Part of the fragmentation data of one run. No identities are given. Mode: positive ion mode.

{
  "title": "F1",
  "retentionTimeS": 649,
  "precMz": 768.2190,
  "mz": [768.222, 724.228, 726.220, 725.234, 727.232, 589.509, 728.224, 149.098, 695.186, 648.496, 279.138, 643.471, 123.116, 485.748],
  "y": [1.000, 0.962, 0.645, 0.428, 0.321, 0.133, 0.099, 0.093, 0.083, 0.081, 0.080, 0.078, 0.076, 0.076]
}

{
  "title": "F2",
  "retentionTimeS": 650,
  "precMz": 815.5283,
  "mz": [813.512, 815.526, 519.292, 521.306, 535.286, 536.299, 520.297, 522.315, 537.294, 135.116, 149.133, 317.206, 593.356],
  "y": [1.000, 0.787, 0.129, 0.126, 0.115, 0.104, 0.062, 0.038, 0.036, 0.028, 0.028, 0.024, 0.021]
}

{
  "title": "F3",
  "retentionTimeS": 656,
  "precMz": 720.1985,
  "mz": [720.198, 660.179, 647.342, 690.170, 630.217, 648.357, 688.187, 662.173, 629.197, 682.209, 661.180, 531.258, 456.121, 503.259],
  "y": [1.000, 0.180, 0.151, 0.108, 0.067, 0.066, 0.065, 0.065, 0.061, 0.053, 0.046, 0.045, 0.043, 0.043]
}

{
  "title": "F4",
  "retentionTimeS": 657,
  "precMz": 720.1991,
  "mz": [720.199, 660.178, 630.202, 647.343, 688.170, 689.171, 662.193, 661.186, 455.111, 648.342, 629.199, 703.213, 599.487, 499.103],
  "y": [1.000, 0.175, 0.128, 0.073, 0.068, 0.066, 0.064, 0.059, 0.058, 0.044, 0.042, 0.040, 0.038, 0.037]
}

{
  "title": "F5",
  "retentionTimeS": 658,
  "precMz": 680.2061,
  "mz": [680.205, 620.191, 622.184, 534.146, 621.188, 518.152, 536.144, 522.123, 535.155, 623.182, 520.130, 522.155, 517.113, 546.149],
  "y": [1.000, 0.812, 0.322, 0.270, 0.212, 0.206, 0.203, 0.190, 0.160, 0.134, 0.128, 0.123, 0.114, 0.114]
}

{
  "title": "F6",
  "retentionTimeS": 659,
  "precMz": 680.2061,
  "mz": [680.198, 620.190, 439.246, 622.179, 547.155, 677.468, 520.126, 363.172, 678.453, 534.152, 621.188, 548.151, 491.125, 535.129],
  "y": [1.000, 0.758, 0.577, 0.430, 0.332, 0.313, 0.283, 0.279, 0.272, 0.215, 0.215, 0.200, 0.196, 0.196]
}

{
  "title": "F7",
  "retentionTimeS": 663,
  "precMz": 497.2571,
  "mz": [337.150, 335.153, 335.268, 332.152, 227.040, 225.048, 79.054, 279.086, 368.142, 91.041, 127.040, 185.009, 176.989, 93.070],
  "y": [1.000, 0.824, 0.708, 0.684, 0.638, 0.628, 0.593, 0.558, 0.462, 0.457, 0.382, 0.362, 0.347, 0.322]
}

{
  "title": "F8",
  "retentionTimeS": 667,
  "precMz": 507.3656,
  "mz": [507.367, 505.376, 251.158, 469.380, 232.130, 504.340, 499.270, 163.109, 244.074, 373.220, 285.113, 155.106, 251.070, 325.160],
  "y": [1.000, 0.145, 0.115, 0.115, 0.108, 0.106, 0.103, 0.097, 0.094, 0.094, 0.092, 0.090, 0.090, 0.087]
}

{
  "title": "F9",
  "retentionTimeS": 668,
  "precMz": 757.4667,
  "mz": [613.446, 277.180, 614.452, 137.059, 249.185, 754.544, 231.174, 631.459, 615.463, 278.184, 337.278, 755.539, 135.118, 203.179],
  "y": [1.000, 0.726, 0.444, 0.371, 0.233, 0.199, 0.164, 0.149, 0.147, 0.146, 0.103, 0.103, 0.080, 0.061]
}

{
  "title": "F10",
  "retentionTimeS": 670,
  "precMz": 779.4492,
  "mz": [779.447, 653.438, 654.443, 317.171, 775.463, 335.186, 137.062, 615.494, 337.274, 655.442, 277.183, 671.447, 373.197, 335.259],
  "y": [1.000, 0.587, 0.350, 0.124, 0.116, 0.097, 0.088, 0.085, 0.075, 0.073, 0.062, 0.061, 0.061, 0.059]
}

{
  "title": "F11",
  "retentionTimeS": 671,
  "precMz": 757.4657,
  "mz": [613.448, 277.180, 614.448, 137.059, 631.455, 249.187, 231.173, 278.180, 203.177, 615.456, 135.115, 81.070, 632.457, 351.212],
  "y": [1.000, 0.562, 0.519, 0.476, 0.173, 0.107, 0.102, 0.094, 0.092, 0.087, 0.074, 0.069, 0.063, 0.062]
}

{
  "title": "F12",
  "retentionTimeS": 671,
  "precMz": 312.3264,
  "mz": [312.324, 257.080, 102.090, 83.083, 243.066, 216.041, 181.083, 81.030, 197.084, 142.108, 288.118, 119.082, 203.107, 255.119],
  "y": [1.000, 0.106, 0.101, 0.076, 0.072, 0.069, 0.060, 0.053, 0.049, 0.048, 0.045, 0.044, 0.044, 0.044]
}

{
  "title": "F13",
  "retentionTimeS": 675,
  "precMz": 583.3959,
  "mz": [583.397, 243.103, 245.114, 247.129, 360.329, 580.321, 580.600, 303.154, 215.062, 244.100, 201.051, 152.077, 379.039, 246.124],
  "y": [1.000, 0.185, 0.136, 0.080, 0.055, 0.046, 0.044, 0.042, 0.036, 0.035, 0.034, 0.032, 0.032, 0.032]
}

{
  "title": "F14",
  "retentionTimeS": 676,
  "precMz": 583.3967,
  "mz": [583.400, 245.117, 243.102, 189.052, 246.124, 247.132, 360.324, 244.106, 190.059, 581.309, 251.065, 201.051, 273.085, 580.329],
  "y": [1.000, 0.441, 0.439, 0.184, 0.135, 0.101, 0.099, 0.086, 0.079, 0.069, 0.065, 0.058, 0.051, 0.046]
}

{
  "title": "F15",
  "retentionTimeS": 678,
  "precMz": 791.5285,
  "mz": [791.532, 535.288, 497.316, 243.085, 223.097, 329.142, 456.354, 535.250, 157.103, 536.295, 629.495, 338.341, 559.524, 498.309],
  "y": [1.000, 0.079, 0.073, 0.035, 0.031, 0.027, 0.027, 0.027, 0.026, 0.025, 0.023, 0.022, 0.022, 0.022]
}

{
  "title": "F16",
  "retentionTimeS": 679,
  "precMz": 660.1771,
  "mz": [660.177, 331.184, 632.142, 544.093, 633.147, 545.097, 325.158, 519.409, 657.530, 452.104, 263.173, 257.220, 657.465, 515.079],
  "y": [1.000, 0.071, 0.043, 0.037, 0.033, 0.029, 0.025, 0.024, 0.021, 0.020, 0.017, 0.017, 0.017, 0.016]
}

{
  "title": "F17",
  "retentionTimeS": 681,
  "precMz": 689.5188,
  "mz": [689.520, 639.180, 626.196, 215.107, 222.084, 489.229, 687.497, 170.977, 637.206, 667.154, 461.326, 686.226, 95.088, 557.172],
  "y": [1.000, 0.017, 0.015, 0.014, 0.014, 0.013, 0.013, 0.012, 0.012, 0.010, 0.010, 0.010, 0.009, 0.009]
}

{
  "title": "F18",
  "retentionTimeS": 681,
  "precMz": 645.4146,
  "mz": [643.290, 519.407, 520.410, 614.201, 95.084, 147.115, 165.128, 625.439, 642.187, 183.039, 81.070, 445.268, 568.153, 267.122],
  "y": [1.000, 0.857, 0.304, 0.095, 0.070, 0.055, 0.053, 0.053, 0.051, 0.045, 0.040, 0.039, 0.036, 0.036]
}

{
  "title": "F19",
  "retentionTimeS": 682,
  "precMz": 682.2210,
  "mz": [622.201, 494.152, 682.222, 624.198, 623.203, 496.154, 506.115, 625.202, 495.155, 521.139, 493.108, 522.142, 492.107, 497.152],
  "y": [1.000, 0.613, 0.521, 0.478, 0.375, 0.286, 0.184, 0.168, 0.160, 0.140, 0.126, 0.123, 0.107, 0.101]
}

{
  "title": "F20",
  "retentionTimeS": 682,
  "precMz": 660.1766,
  "mz": [660.176, 535.401, 519.401, 632.150, 367.170, 657.351, 536.398, 544.095, 177.001, 313.274, 658.468, 235.124, 437.255, 531.396],
  "y": [1.000, 0.034, 0.032, 0.029, 0.027, 0.027, 0.025, 0.021, 0.020, 0.020, 0.019, 0.018, 0.018, 0.018]
}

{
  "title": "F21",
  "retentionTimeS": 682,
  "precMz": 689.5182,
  "mz": [689.516, 626.202, 686.232, 497.151, 498.154, 522.149, 686.553, 429.335, 687.480, 686.321, 499.153, 225.005, 681.201, 627.192],
  "y": [1.000, 0.149, 0.089, 0.065, 0.034, 0.026, 0.025, 0.022, 0.020, 0.020, 0.019, 0.018, 0.018, 0.018]
}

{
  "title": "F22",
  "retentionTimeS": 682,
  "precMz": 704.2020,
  "mz": [704.205, 643.315, 600.162, 702.340, 672.160, 643.288, 701.199, 123.086, 277.147, 370.143, 441.877, 164.995, 310.835, 519.410],
  "y": [1.000, 0.022, 0.020, 0.019, 0.017, 0.016, 0.016, 0.012, 0.012, 0.012, 0.012, 0.011, 0.011, 0.011]
}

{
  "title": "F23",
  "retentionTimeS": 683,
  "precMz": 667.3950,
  "mz": [667.399, 541.389, 665.448, 335.220, 542.386, 333.203, 148.994, 543.390, 519.401, 485.263, 664.185, 391.243, 542.423, 664.367],
  "y": [1.000, 0.238, 0.219, 0.204, 0.194, 0.182, 0.131, 0.128, 0.127, 0.110, 0.097, 0.088, 0.088, 0.085]
}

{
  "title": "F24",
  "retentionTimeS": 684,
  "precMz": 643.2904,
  "mz": [643.291, 519.406, 335.183, 391.211, 520.409, 313.276, 81.070, 640.204, 231.178, 336.185, 277.176, 95.085, 123.116, 337.271],
  "y": [1.000, 0.787, 0.370, 0.240, 0.159, 0.106, 0.103, 0.086, 0.075, 0.074, 0.060, 0.057, 0.057, 0.054]
}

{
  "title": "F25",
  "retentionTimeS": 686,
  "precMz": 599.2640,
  "mz": [599.264, 483.178, 498.199, 571.236, 499.204, 572.237, 484.181, 469.165, 597.361],
  "y": [1.000, 0.026, 0.020, 0.018, 0.012, 0.011, 0.008, 0.005, 0.005]
}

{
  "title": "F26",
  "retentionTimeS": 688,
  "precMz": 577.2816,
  "mz": [577.283, 549.287, 503.244, 550.292, 504.250, 421.235, 461.203, 476.223, 405.206, 551.295, 406.216, 420.225, 473.200, 488.221],
  "y": [1.000, 0.502, 0.450, 0.183, 0.174, 0.090, 0.083, 0.077, 0.073, 0.066, 0.063, 0.060, 0.052, 0.048]
}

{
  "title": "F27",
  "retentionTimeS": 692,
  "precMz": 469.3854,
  "mz": [469.386, 467.345, 467.248, 123.118, 137.055, 467.391, 199.159, 428.742, 137.133, 271.244, 197.081, 215.174, 151.146, 181.086],
  "y": [1.000, 0.112, 0.077, 0.047, 0.044, 0.040, 0.035, 0.033, 0.032, 0.031, 0.030, 0.029, 0.028, 0.028]
}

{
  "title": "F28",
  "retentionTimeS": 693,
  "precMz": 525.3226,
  "mz": [525.321, 522.593, 209.078, 230.057, 266.026, 403.376, 111.118, 365.089, 386.075, 522.398, 459.383, 523.609, 115.965, 237.154],
  "y": [1.000, 0.029, 0.029, 0.026, 0.024, 0.022, 0.021, 0.020, 0.020, 0.020, 0.019, 0.019, 0.019, 0.019]
}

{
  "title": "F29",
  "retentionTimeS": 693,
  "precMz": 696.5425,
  "mz": [262.254, 696.549, 573.489, 516.476, 263.259, 574.488, 518.490, 233.225, 250.251, 81.071, 693.350, 694.522, 280.267, 119.085],
  "y": [1.000, 0.596, 0.335, 0.309, 0.190, 0.190, 0.119, 0.071, 0.064, 0.059, 0.059, 0.058, 0.057, 0.056]
}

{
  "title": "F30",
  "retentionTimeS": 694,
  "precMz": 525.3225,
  "mz": [525.322, 523.384, 397.367, 523.301, 483.351, 126.965, 463.379, 439.366, 137.058, 480.979, 523.577, 522.581, 306.031, 438.268],
  "y": [1.000, 0.046, 0.039, 0.036, 0.036, 0.033, 0.031, 0.031, 0.030, 0.030, 0.030, 0.028, 0.026, 0.026]
}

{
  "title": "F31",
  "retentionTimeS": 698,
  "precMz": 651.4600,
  "mz": [651.461, 317.207, 335.253, 373.241, 648.438, 649.329, 374.238, 649.426, 529.398, 612.465, 318.211, 649.164, 649.502, 611.461],
  "y": [1.000, 0.025, 0.017, 0.016, 0.015, 0.013, 0.011, 0.010, 0.009, 0.009, 0.008, 0.007, 0.007, 0.007]
}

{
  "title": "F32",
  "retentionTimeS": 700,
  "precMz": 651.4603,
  "mz": [651.464, 649.454, 648.476, 81.068, 648.445, 317.211, 209.076, 294.181, 323.217, 641.018, 323.145, 577.299, 265.187, 519.419],
  "y": [1.000, 0.292, 0.166, 0.146, 0.130, 0.122, 0.120, 0.098, 0.096, 0.092, 0.088, 0.088, 0.080, 0.080]
}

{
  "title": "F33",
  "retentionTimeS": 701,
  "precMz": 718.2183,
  "mz": [718.219, 262.254, 554.513, 696.533, 257.200, 535.496, 715.514, 280.263, 460.355, 536.501, 573.481, 625.751, 710.937, 327.150],
  "y": [1.000, 0.077, 0.034, 0.029, 0.024, 0.021, 0.021, 0.020, 0.020, 0.020, 0.020, 0.019, 0.018, 0.018]
}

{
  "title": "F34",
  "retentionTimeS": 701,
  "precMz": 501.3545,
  "mz": [501.351, 375.289, 499.250, 181.085, 211.106, 111.079, 123.044, 209.155, 471.318, 499.285, 459.366, 418.071, 165.048, 235.049],
  "y": [1.000, 0.248, 0.149, 0.147, 0.142, 0.122, 0.106, 0.104, 0.099, 0.096, 0.094, 0.091, 0.089, 0.089]
}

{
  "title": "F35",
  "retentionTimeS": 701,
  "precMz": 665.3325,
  "mz": [665.335, 559.268, 619.292, 549.284, 560.274, 588.282, 587.267, 663.464, 550.290, 503.240, 473.229, 459.208, 531.239, 620.303],
  "y": [1.000, 0.537, 0.398, 0.256, 0.252, 0.168, 0.167, 0.167, 0.158, 0.150, 0.129, 0.102, 0.099, 0.080]
}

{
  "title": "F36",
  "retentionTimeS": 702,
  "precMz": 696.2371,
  "mz": [622.204, 624.200, 494.150, 696.238, 623.208, 506.122, 496.154, 495.152, 520.131, 521.132, 492.105, 625.207, 574.483, 522.131],
  "y": [1.000, 0.709, 0.466, 0.421, 0.417, 0.342, 0.322, 0.229, 0.226, 0.205, 0.160, 0.159, 0.143, 0.141]
}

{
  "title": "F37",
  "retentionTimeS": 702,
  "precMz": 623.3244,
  "mz": [623.324, 577.279, 621.313, 497.421, 578.286, 498.420, 549.287, 561.294, 476.226, 421.240, 579.324, 420.231, 477.225, 450.243],
  "y": [1.000, 0.326, 0.256, 0.220, 0.205, 0.145, 0.142, 0.127, 0.092, 0.088, 0.075, 0.073, 0.073, 0.071]
}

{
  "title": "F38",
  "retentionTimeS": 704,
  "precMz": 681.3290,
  "mz": [681.329, 593.275, 503.244, 552.499, 549.289, 594.282, 504.246, 635.286, 553.502, 550.294, 421.231, 554.498, 505.224, 434.243],
  "y": [1.000, 0.586, 0.447, 0.300, 0.246, 0.208, 0.173, 0.164, 0.161, 0.080, 0.073, 0.059, 0.051, 0.043]
}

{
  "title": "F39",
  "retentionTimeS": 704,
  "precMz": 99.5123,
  "mz": [97.009, 88.005, 98.009, 79.000],
  "y": [1.000, 0.370, 0.157, 0.096]
}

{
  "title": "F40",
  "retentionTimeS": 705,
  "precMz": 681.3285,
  "mz": [681.329, 593.277, 503.245, 552.500, 549.287, 635.291, 594.275, 553.503, 504.249, 406.218, 636.291, 420.229, 488.219, 620.190],
  "y": [1.000, 0.355, 0.331, 0.277, 0.185, 0.164, 0.151, 0.109, 0.079, 0.057, 0.047, 0.044, 0.042, 0.041]
}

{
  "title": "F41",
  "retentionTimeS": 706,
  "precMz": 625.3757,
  "mz": [625.376, 623.322, 549.289, 497.422, 609.463, 275.200, 622.312, 407.219, 421.234, 335.259, 498.431, 93.070, 349.239, 336.263],
  "y": [1.000, 0.249, 0.072, 0.066, 0.061, 0.054, 0.049, 0.046, 0.043, 0.041, 0.038, 0.032, 0.031, 0.029]
}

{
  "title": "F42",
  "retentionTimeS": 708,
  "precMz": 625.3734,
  "mz": [625.373, 622.309, 623.316, 497.419, 137.059, 314.270, 609.463, 312.296, 450.257, 335.260, 420.214, 562.307, 355.068, 364.085],
  "y": [1.000, 0.122, 0.109, 0.053, 0.051, 0.044, 0.043, 0.040, 0.039, 0.038, 0.034, 0.034, 0.032, 0.031]
}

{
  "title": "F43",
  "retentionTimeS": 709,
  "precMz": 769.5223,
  "mz": [769.517, 767.509, 605.480, 603.467, 123.040, 313.278, 147.115, 511.259, 456.248, 455.220, 127.041, 229.128, 314.271, 194.996],
  "y": [1.000, 0.948, 0.456, 0.321, 0.161, 0.135, 0.132, 0.124, 0.119, 0.117, 0.108, 0.108, 0.106, 0.104]
}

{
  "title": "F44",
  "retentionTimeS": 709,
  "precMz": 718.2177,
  "mz": [554.515, 718.216, 536.500, 282.282, 264.270, 267.125, 595.471, 148.997, 181.087, 602.160, 613.478, 518.482, 95.086, 697.529],
  "y": [1.000, 0.844, 0.545, 0.184, 0.165, 0.158, 0.143, 0.126, 0.111, 0.107, 0.107, 0.102, 0.096, 0.096]
}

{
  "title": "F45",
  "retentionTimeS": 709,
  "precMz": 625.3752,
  "mz": [625.375, 497.430, 622.306, 275.202, 623.290, 622.026, 445.202, 623.362, 453.263, 562.290, 609.451, 81.072, 297.131, 313.283],
  "y": [1.000, 0.122, 0.121, 0.093, 0.076, 0.066, 0.064, 0.064, 0.050, 0.046, 0.046, 0.043, 0.041, 0.038]
}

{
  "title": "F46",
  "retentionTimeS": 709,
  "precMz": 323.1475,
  "mz": [323.145, 265.102, 297.111, 285.112, 269.084, 138.070, 210.887, 211.075, 270.068, 109.098, 261.894, 282.085, 321.208, 79.053],
  "y": [1.000, 0.182, 0.177, 0.159, 0.156, 0.153, 0.147, 0.129, 0.129, 0.126, 0.124, 0.124, 0.121, 0.112]
}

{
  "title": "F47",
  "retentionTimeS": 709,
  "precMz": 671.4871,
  "mz": [671.487, 668.449, 669.343, 669.485, 123.041, 97.092, 637.276, 333.205, 121.063, 123.085, 139.015, 359.162, 440.698, 320.293],
  "y": [1.000, 0.153, 0.116, 0.083, 0.080, 0.077, 0.076, 0.074, 0.073, 0.070, 0.070, 0.069, 0.066, 0.063]
}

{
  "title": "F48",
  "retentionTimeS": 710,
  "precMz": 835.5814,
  "mz": [835.582, 573.491, 671.543, 574.488, 833.566, 672.540, 832.629, 187.035, 275.201, 831.578, 349.246, 587.473, 123.042, 93.070],
  "y": [1.000, 0.843, 0.563, 0.468, 0.400, 0.201, 0.182, 0.180, 0.155, 0.150, 0.125, 0.098, 0.093, 0.087]
}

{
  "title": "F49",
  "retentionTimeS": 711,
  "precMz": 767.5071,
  "mz": [767.508, 603.464, 455.239, 604.464, 511.266, 605.472, 230.005, 139.077, 765.511, 151.076, 347.222, 261.229, 191.109, 335.256],
  "y": [1.000, 0.190, 0.164, 0.089, 0.085, 0.064, 0.059, 0.053, 0.046, 0.040, 0.040, 0.036, 0.035, 0.033]
}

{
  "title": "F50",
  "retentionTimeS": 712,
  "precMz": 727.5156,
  "mz": [147.044, 599.507, 727.512, 563.467, 710.561, 148.049, 262.255, 564.469, 600.509, 725.422, 548.502, 95.084, 601.518, 276.268],
  "y": [1.000, 0.300, 0.215, 0.197, 0.195, 0.192, 0.156, 0.148, 0.106, 0.097, 0.093, 0.089, 0.076, 0.060]
}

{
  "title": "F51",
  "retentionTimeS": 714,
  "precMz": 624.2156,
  "mz": [624.216, 494.152, 596.221, 496.159, 466.120, 495.155, 481.143, 480.134, 467.127, 482.138, 468.124, 598.218, 597.225, 621.308],
  "y": [1.000, 0.356, 0.214, 0.193, 0.171, 0.158, 0.145, 0.142, 0.119, 0.107, 0.098, 0.095, 0.093, 0.085]
}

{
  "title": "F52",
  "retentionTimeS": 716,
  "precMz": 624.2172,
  "mz": [624.219, 621.310, 494.153, 596.221, 480.139, 466.118, 622.310, 496.149, 598.224, 467.133, 481.147, 469.126, 497.161, 468.130],
  "y": [1.000, 0.659, 0.580, 0.400, 0.306, 0.300, 0.283, 0.241, 0.237, 0.230, 0.195, 0.186, 0.172, 0.147]
}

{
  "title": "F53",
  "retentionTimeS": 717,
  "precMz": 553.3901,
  "mz": [553.391, 550.455, 550.632, 551.460, 551.630, 532.476, 260.238, 533.479, 261.240, 231.207, 294.214, 551.518, 503.478, 131.085],
  "y": [1.000, 0.408, 0.237, 0.161, 0.128, 0.099, 0.092, 0.087, 0.057, 0.041, 0.038, 0.033, 0.029, 0.027]
}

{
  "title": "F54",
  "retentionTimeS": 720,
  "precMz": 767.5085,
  "mz": [767.508, 603.458, 604.464, 455.240, 511.274, 291.194, 347.223, 456.243, 605.466, 337.130, 135.115, 765.567, 292.196, 123.046],
  "y": [1.000, 0.486, 0.231, 0.095, 0.090, 0.066, 0.061, 0.041, 0.037, 0.032, 0.030, 0.030, 0.029, 0.028]
}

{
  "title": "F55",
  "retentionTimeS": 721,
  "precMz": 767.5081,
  "mz": [767.508, 603.461, 455.242, 604.465, 605.473, 291.195, 511.273, 347.219, 187.038, 512.280, 456.242, 513.275, 606.476, 314.276],
  "y": [1.000, 0.381, 0.085, 0.079, 0.062, 0.058, 0.049, 0.037, 0.034, 0.025, 0.024, 0.024, 0.021, 0.020]
}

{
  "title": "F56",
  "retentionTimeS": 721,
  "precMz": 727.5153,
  "mz": [147.044, 725.430, 727.513, 599.505, 119.048, 91.054, 563.452, 148.048, 564.477, 277.181, 251.200, 600.507, 685.439, 121.102],
  "y": [1.000, 0.265, 0.159, 0.085, 0.071, 0.069, 0.068, 0.063, 0.047, 0.038, 0.038, 0.034, 0.034, 0.032]
}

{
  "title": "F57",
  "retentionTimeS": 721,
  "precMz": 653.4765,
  "mz": [653.477, 317.210, 651.461, 337.272, 123.040, 373.235, 299.196, 452.135, 338.275, 305.299, 318.215, 193.082, 381.233, 466.983],
  "y": [1.000, 0.139, 0.096, 0.068, 0.053, 0.042, 0.033, 0.033, 0.031, 0.030, 0.030, 0.030, 0.028, 0.027]
}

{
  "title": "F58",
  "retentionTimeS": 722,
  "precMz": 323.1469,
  "mz": [323.146, 281.078, 297.106, 183.053, 321.249, 265.103, 281.045, 261.895, 289.188, 121.067, 158.058, 303.681, 191.184, 172.056],
  "y": [1.000, 0.115, 0.066, 0.055, 0.053, 0.048, 0.044, 0.042, 0.042, 0.041, 0.041, 0.041, 0.040, 0.038]
}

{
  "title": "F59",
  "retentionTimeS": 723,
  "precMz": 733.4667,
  "mz": [589.447, 590.455, 137.060, 277.179, 607.456, 249.187, 231.174, 591.463, 278.181, 608.467, 335.258, 313.280, 161.093, 731.538],
  "y": [1.000, 0.628, 0.612, 0.602, 0.344, 0.216, 0.137, 0.135, 0.128, 0.100, 0.083, 0.066, 0.065, 0.060]
}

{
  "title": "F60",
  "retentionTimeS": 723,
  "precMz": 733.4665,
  "mz": [589.448, 277.181, 137.060, 590.453, 607.459, 608.459, 249.183, 278.183, 165.088, 591.445, 175.112, 161.132, 111.047, 95.087],
  "y": [1.000, 0.783, 0.583, 0.543, 0.214, 0.151, 0.141, 0.115, 0.097, 0.095, 0.095, 0.084, 0.083, 0.068]
}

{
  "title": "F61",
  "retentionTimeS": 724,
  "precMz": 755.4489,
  "mz": [755.447, 629.440, 630.446, 531.405, 335.184, 81.069, 317.170, 277.175, 137.058, 351.220, 647.457, 627.466, 751.452, 335.258],
  "y": [1.000, 0.815, 0.450, 0.165, 0.103, 0.094, 0.094, 0.086, 0.081, 0.080, 0.072, 0.068, 0.068, 0.067]
}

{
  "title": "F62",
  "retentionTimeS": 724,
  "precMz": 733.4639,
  "mz": [589.446, 277.181, 137.060, 590.447, 607.463, 608.456, 249.187, 231.173, 278.183, 351.213, 591.466, 295.192, 203.179, 313.283],
  "y": [1.000, 0.643, 0.593, 0.494, 0.230, 0.169, 0.152, 0.134, 0.102, 0.099, 0.092, 0.088, 0.085, 0.066]
}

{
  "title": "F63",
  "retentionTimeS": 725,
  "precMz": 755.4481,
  "mz": [755.446, 629.443, 630.444, 177.055, 351.219, 531.395, 137.059, 631.446, 317.174, 373.206, 335.184, 81.070, 699.483, 752.457],
  "y": [1.000, 0.458, 0.214, 0.074, 0.069, 0.061, 0.054, 0.054, 0.050, 0.049, 0.048, 0.045, 0.044, 0.043]
}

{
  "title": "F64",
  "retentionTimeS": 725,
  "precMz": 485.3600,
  "mz": [485.357, 444.415, 233.153, 123.046, 181.084, 273.077, 259.094, 295.152, 139.046, 173.995, 137.094, 281.100, 467.392, 303.845],
  "y": [1.000, 0.458, 0.256, 0.233, 0.192, 0.189, 0.155, 0.155, 0.132, 0.132, 0.129, 0.123, 0.123, 0.120]
}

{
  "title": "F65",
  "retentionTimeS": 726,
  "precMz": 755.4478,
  "mz": [755.445, 629.440, 630.440, 531.410, 177.055, 631.457, 317.168, 373.201, 335.179, 137.060, 277.184, 532.409, 647.450, 351.209],
  "y": [1.000, 0.833, 0.264, 0.171, 0.131, 0.120, 0.117, 0.086, 0.086, 0.073, 0.061, 0.059, 0.056, 0.053]
}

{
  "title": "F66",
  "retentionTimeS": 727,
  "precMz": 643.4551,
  "mz": [643.456, 331.189, 387.210, 388.212, 298.976, 372.977, 264.966, 517.385, 295.115, 335.199, 381.180, 460.997, 391.250, 331.155],
  "y": [1.000, 0.122, 0.086, 0.036, 0.034, 0.033, 0.032, 0.031, 0.030, 0.029, 0.029, 0.029, 0.028, 0.028]
}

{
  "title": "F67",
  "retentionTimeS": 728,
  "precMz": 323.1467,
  "mz": [323.145, 281.078, 285.112, 321.171, 261.898, 239.069, 184.891, 209.072, 154.999, 229.049, 249.117, 123.038, 83.085, 188.818],
  "y": [1.000, 0.228, 0.121, 0.109, 0.092, 0.090, 0.077, 0.073, 0.071, 0.069, 0.069, 0.065, 0.061, 0.061]
}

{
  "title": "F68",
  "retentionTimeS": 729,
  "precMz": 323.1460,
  "mz": [323.147, 297.112, 281.076, 279.903, 282.080, 121.060, 213.052, 265.104, 221.096, 251.083, 321.206, 135.078, 261.897, 123.116],
  "y": [1.000, 0.223, 0.182, 0.180, 0.177, 0.168, 0.149, 0.146, 0.125, 0.122, 0.122, 0.117, 0.108, 0.103]
}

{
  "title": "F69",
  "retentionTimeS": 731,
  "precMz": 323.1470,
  "mz": [323.146, 239.070, 321.132, 297.124, 225.089, 209.082, 205.096, 123.033, 191.071, 283.101, 199.044, 215.077, 281.078, 193.049],
  "y": [1.000, 0.128, 0.124, 0.120, 0.108, 0.102, 0.100, 0.087, 0.083, 0.079, 0.077, 0.075, 0.075, 0.073]
}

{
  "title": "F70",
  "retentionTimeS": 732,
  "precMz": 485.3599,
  "mz": [485.366, 483.252, 353.190, 213.051, 209.075, 349.159, 295.153, 259.114, 219.065, 277.143, 243.100, 167.104, 181.094, 106.088],
  "y": [1.000, 0.116, 0.104, 0.098, 0.097, 0.097, 0.088, 0.084, 0.082, 0.079, 0.077, 0.075, 0.075, 0.073]
}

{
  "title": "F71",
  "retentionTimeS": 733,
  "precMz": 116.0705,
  "mz": [116.070, 76.935],
  "y": [1.000, 0.020]
}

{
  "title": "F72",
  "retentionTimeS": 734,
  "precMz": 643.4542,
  "mz": [643.454, 387.217, 331.189, 517.396, 641.504, 399.198, 332.189, 164.040, 277.133, 311.147, 295.185, 335.222, 640.342, 259.110],
  "y": [1.000, 0.156, 0.154, 0.142, 0.080, 0.076, 0.070, 0.063, 0.061, 0.060, 0.059, 0.058, 0.054, 0.053]
}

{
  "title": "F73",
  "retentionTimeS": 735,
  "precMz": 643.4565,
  "mz": [643.459, 331.190, 311.151, 517.388, 150.002, 387.220, 131.101, 318.148, 428.818, 625.436, 251.097, 271.115, 180.101, 283.256],
  "y": [1.000, 0.253, 0.163, 0.112, 0.111, 0.095, 0.080, 0.080, 0.074, 0.072, 0.071, 0.069, 0.065, 0.063]
}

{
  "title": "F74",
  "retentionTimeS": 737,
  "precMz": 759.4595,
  "mz": [759.456, 148.997, 741.448, 615.435, 756.456, 137.059, 629.437, 633.449, 742.441, 95.085, 617.427, 630.435, 616.429, 755.483],
  "y": [1.000, 0.539, 0.448, 0.433, 0.357, 0.308, 0.282, 0.261, 0.240, 0.231, 0.227, 0.214, 0.212, 0.208]
}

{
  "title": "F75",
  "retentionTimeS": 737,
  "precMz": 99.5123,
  "mz": [97.010, 88.013, 92.999, 89.001],
  "y": [1.000, 0.208, 0.155, 0.136]
}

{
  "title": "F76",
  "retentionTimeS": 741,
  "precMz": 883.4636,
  "mz": [883.462, 605.237, 606.242, 329.029, 270.983, 288.998, 607.236, 613.488, 799.529, 323.195, 168.954, 335.252, 331.015, 104.072],
  "y": [1.000, 0.336, 0.134, 0.128, 0.055, 0.034, 0.033, 0.030, 0.026, 0.026, 0.025, 0.025, 0.019, 0.018]
}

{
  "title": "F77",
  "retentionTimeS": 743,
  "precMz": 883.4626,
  "mz": [883.462, 605.237, 329.028, 270.987, 606.239, 323.194, 288.999, 228.978, 607.231, 437.190, 503.311, 608.243, 330.033, 181.085],
  "y": [1.000, 0.295, 0.140, 0.084, 0.081, 0.066, 0.030, 0.027, 0.025, 0.024, 0.017, 0.017, 0.015, 0.014]
}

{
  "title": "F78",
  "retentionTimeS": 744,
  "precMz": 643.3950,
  "mz": [643.396, 517.389, 148.998, 518.387, 641.317, 333.207, 535.411, 165.052, 85.064, 387.159, 641.513, 220.100, 627.394, 475.339],
  "y": [1.000, 0.571, 0.176, 0.090, 0.081, 0.056, 0.049, 0.044, 0.042, 0.042, 0.042, 0.041, 0.040, 0.036]
}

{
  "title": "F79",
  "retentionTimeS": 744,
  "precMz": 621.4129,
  "mz": [495.405, 496.403, 313.278, 561.287, 257.174, 497.407, 183.045, 619.423, 619.386, 81.069, 461.229, 85.065, 93.068, 97.101],
  "y": [1.000, 0.260, 0.110, 0.086, 0.080, 0.061, 0.059, 0.056, 0.055, 0.049, 0.045, 0.045, 0.042, 0.041]
}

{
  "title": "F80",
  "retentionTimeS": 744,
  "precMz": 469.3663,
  "mz": [469.364, 466.372, 209.076, 467.285, 281.141, 467.226, 235.124, 205.075, 239.100, 405.016, 145.969, 230.092, 269.135, 296.067],
  "y": [1.000, 0.143, 0.142, 0.140, 0.120, 0.104, 0.093, 0.077, 0.077, 0.073, 0.070, 0.068, 0.068, 0.068]
}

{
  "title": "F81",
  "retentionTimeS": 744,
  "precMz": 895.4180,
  "mz": [429.373, 430.378, 895.419, 165.091, 374.987, 335.259, 635.197, 637.198, 191.108, 335.159, 336.161, 617.188, 613.485, 177.092],
  "y": [1.000, 0.416, 0.275, 0.238, 0.148, 0.145, 0.113, 0.092, 0.080, 0.074, 0.072, 0.067, 0.056, 0.049]
}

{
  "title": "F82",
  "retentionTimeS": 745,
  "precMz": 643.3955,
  "mz": [643.396, 517.388, 148.997, 518.390, 495.402, 535.399, 123.039, 267.113, 641.458, 641.382, 545.393, 641.311, 207.098, 139.073],
  "y": [1.000, 0.170, 0.151, 0.105, 0.064, 0.063, 0.055, 0.050, 0.048, 0.047, 0.044, 0.044, 0.041, 0.039]
}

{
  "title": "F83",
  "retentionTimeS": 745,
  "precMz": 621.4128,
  "mz": [495.406, 496.413, 95.085, 497.418, 81.070, 618.471, 133.104, 239.236, 619.476, 121.103, 137.132, 460.225, 183.041, 119.086],
  "y": [1.000, 0.338, 0.114, 0.102, 0.052, 0.051, 0.050, 0.045, 0.045, 0.044, 0.039, 0.039, 0.036, 0.035]
}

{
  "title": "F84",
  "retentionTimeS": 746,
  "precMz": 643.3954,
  "mz": [643.393, 517.387, 518.396, 148.997, 331.192, 387.150, 495.411, 641.348, 137.057, 95.085, 545.369, 641.580, 443.253, 221.114],
  "y": [1.000, 0.386, 0.165, 0.133, 0.102, 0.069, 0.066, 0.065, 0.057, 0.056, 0.049, 0.047, 0.044, 0.043]
}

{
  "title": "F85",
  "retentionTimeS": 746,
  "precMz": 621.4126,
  "mz": [495.405, 496.407, 497.407, 619.443, 589.490, 603.461, 619.513, 81.070, 259.203, 95.088, 561.273, 183.041, 137.132, 421.261],
  "y": [1.000, 0.379, 0.077, 0.070, 0.057, 0.053, 0.053, 0.052, 0.045, 0.036, 0.035, 0.033, 0.033, 0.031]
}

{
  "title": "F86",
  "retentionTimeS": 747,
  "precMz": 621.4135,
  "mz": [495.405, 496.410, 109.099, 95.085, 135.120, 147.122, 137.134, 619.495, 313.279, 151.148, 85.100, 497.397, 561.273, 619.413],
  "y": [1.000, 0.429, 0.083, 0.082, 0.078, 0.073, 0.065, 0.055, 0.050, 0.047, 0.042, 0.042, 0.038, 0.038]
}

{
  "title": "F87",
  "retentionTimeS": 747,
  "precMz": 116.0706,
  "mz": [116.070, 92.947],
  "y": [1.000, 0.135]
}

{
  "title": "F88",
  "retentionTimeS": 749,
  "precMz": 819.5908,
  "mz": [819.591, 574.483, 576.493, 817.398, 181.083, 279.140, 817.547, 801.574, 654.476, 474.372, 253.141, 329.169, 613.533, 87.043],
  "y": [1.000, 0.044, 0.030, 0.027, 0.026, 0.023, 0.022, 0.021, 0.020, 0.019, 0.018, 0.018, 0.018, 0.017]
}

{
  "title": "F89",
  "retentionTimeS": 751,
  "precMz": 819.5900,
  "mz": [819.591, 197.072, 817.571, 294.136, 801.569, 439.192, 241.067, 238.147, 816.631, 500.851, 80.949, 177.081, 165.055, 655.486],
  "y": [1.000, 0.053, 0.047, 0.044, 0.037, 0.035, 0.034, 0.032, 0.032, 0.031, 0.029, 0.029, 0.029, 0.029]
}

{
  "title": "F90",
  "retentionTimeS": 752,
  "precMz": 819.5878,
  "mz": [819.596, 815.611, 817.616, 553.400, 181.084, 517.269, 461.230, 270.089, 802.595, 817.428, 202.173, 150.973, 427.190, 777.256],
  "y": [1.000, 0.064, 0.050, 0.045, 0.042, 0.034, 0.034, 0.033, 0.031, 0.031, 0.031, 0.030, 0.030, 0.030]
}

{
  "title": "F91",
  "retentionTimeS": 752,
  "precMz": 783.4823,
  "mz": [611.431, 612.430, 277.182, 137.061, 781.187, 657.469, 658.477, 519.296, 249.185, 613.431, 553.385, 278.182, 177.058, 325.270],
  "y": [1.000, 0.513, 0.419, 0.348, 0.334, 0.259, 0.211, 0.191, 0.171, 0.139, 0.113, 0.111, 0.106, 0.100]
}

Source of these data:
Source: Citrus sinensis
Acquired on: maXis 4G
Preparation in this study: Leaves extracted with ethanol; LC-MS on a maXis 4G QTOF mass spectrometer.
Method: maXis 4G LC-MS
Extract: ethanol
Material: leaf
Study: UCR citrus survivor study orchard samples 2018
